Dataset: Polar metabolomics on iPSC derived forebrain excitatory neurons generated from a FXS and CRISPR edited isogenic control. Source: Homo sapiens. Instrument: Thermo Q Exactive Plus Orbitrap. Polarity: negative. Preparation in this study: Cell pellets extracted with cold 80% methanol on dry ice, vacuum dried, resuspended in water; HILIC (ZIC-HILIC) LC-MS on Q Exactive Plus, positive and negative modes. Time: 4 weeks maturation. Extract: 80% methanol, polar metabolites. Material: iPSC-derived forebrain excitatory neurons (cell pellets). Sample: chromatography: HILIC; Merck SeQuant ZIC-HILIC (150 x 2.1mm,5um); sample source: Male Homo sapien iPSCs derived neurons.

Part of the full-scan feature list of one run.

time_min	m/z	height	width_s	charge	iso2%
6.37	262.908	3.5e4	19	-	-
6.40	220.101	4.2e4	45	-	-
6.40	234.872	3.3e4	7	-	-
6.42	322.069	7.9e4	4	-	-
6.42	212.057	7.1e4	9	-	-
6.42	180.041	4.1e4	13	-	-
6.45	117.020	2.0e5	7	-	-
6.45	239.105	1.4e5	20	-	-
6.45	151.050	1.4e5	91	-	-
6.45	226.073	1.1e5	7	-	-
6.45	269.116	9.1e4	3	1	-
6.45	217.072	8.5e4	94	-	-
6.45	147.055	8.5e4	22	-	-
6.45	119.043	7.6e4	28	-	-
6.45	195.067	7.3e4	7	-	-
6.45	141.020	7.2e4	7	-	-
6.45	164.065	7.0e4	28	-	-
6.45	181.051	6.9e4	35	-	-
6.45	187.081	6.6e4	33	-	-
6.45	220.084	6.4e4	6	-	-
6.45	217.084	6.3e4	23	-	-
6.45	188.082	6.2e4	19	-	-
6.45	134.054	6.1e4	23	-	-
6.45	215.068	6.0e4	66	-	-
6.45	189.089	5.9e4	13	-	-
6.45	119.035	5.8e4	19	-	-
6.45	108.044	5.7e4	105	-	-
6.45	174.030	5.6e4	23	-	-
6.45	214.109	5.6e4	12	-	-
6.45	123.030	5.6e4	43	-	-
6.45	137.054	5.5e4	14	-	-
6.45	280.095	5.2e4	4	-	-
6.45	226.084	5.2e4	4	-	-
6.45	208.062	5.2e4	13	-	-
6.45	271.095	5.0e4	4	-	-
6.45	171.030	4.8e4	17	-	-
6.45	296.127	4.6e4	6	-	-
6.45	276.100	4.6e4	6	1	-
6.45	186.067	4.4e4	25	-	-
6.45	136.039	4.3e4	9	-	-
6.45	215.104	4.3e4	19	-	-
6.45	148.070	4.3e4	12	-	-
6.45	206.068	4.3e4	7	-	-
6.45	270.111	4.3e4	4	-	-
6.45	234.099	4.2e4	7	-	-
6.45	238.085	4.2e4	7	-	-
6.45	127.014	3.9e4	13	-	-
6.45	221.104	3.9e4	16	-	-
6.45	259.095	3.8e4	50	-	-
6.45	217.109	3.7e4	9	-	-
6.45	216.052	3.7e4	6	-	-
6.45	163.070	3.7e4	6	-	-
6.45	160.087	3.5e4	6	-	-
6.45	225.078	3.2e4	4	-	-
6.45	194.056	3.1e4	12	-	-
6.47	312.012	5.1e4	33	-	-
6.49	115.003	5.1e4	61	-	-
6.49	139.014	4.0e4	14	-	-
6.52	162.959	1.7e5	43	-	-
6.52	127.075	6.1e4	17	-	-
6.52	84.019	5.4e4	35	-	-
6.52	149.082	4.6e4	32	-	-
6.52	151.025	4.4e4	19	-	-
6.52	141.030	3.9e4	32	-	-
6.52	113.023	3.8e4	39	-	-
6.54	206.046	8.1e4	49	-	-
6.54	122.966	6.9e4	43	-	-
6.54	215.056	5.4e4	88	-	-
6.54	254.047	3.1e4	12	-	-
6.57	201.049	7.6e4	14	-	-
6.57	116.065	6.9e4	12	-	-
6.57	151.039	4.1e4	9	-	-
6.57	230.032	3.3e4	10	-	-
6.57	186.041	3.3e4	6	-	-
6.59	117.020	1.5e5	6	-	-
6.59	244.120	4.0e4	41	-	-
6.59	237.871	3.7e4	35	-	-
6.59	273.111	3.3e4	23	-	-
6.61	194.905	8.3e4	19	-	-
6.61	165.018	8.3e4	74	-	-
6.61	152.995	6.5e4	16	-	-
6.61	156.064	5.6e4	22	-	-
6.61	100.003	4.9e4	28	-	-
6.61	240.871	4.5e4	42	-	-
6.61	216.052	4.2e4	13	-	-
6.61	289.071	4.1e4	10	-	-
6.61	290.037	3.9e4	13	-	-
6.61	134.972	3.3e4	7	-	-
6.64	117.068	7.0e4	16	-	-
6.64	262.029	5.4e4	10	-	-
6.64	259.130	3.7e4	17	-	-
6.64	167.107	3.7e4	13	-	-
6.64	235.134	3.4e4	42	-	-
6.66	144.066	4.9e4	59	-	-
6.66	174.061	4.7e4	10	-	-
6.66	205.092	3.4e4	6	-	-
6.69	116.076	1.2e5	6	-	-
6.69	253.117	1.1e5	7	-	-
6.71	117.020	1.6e5	7	-	-
6.71	187.097	1.3e5	25	-	-
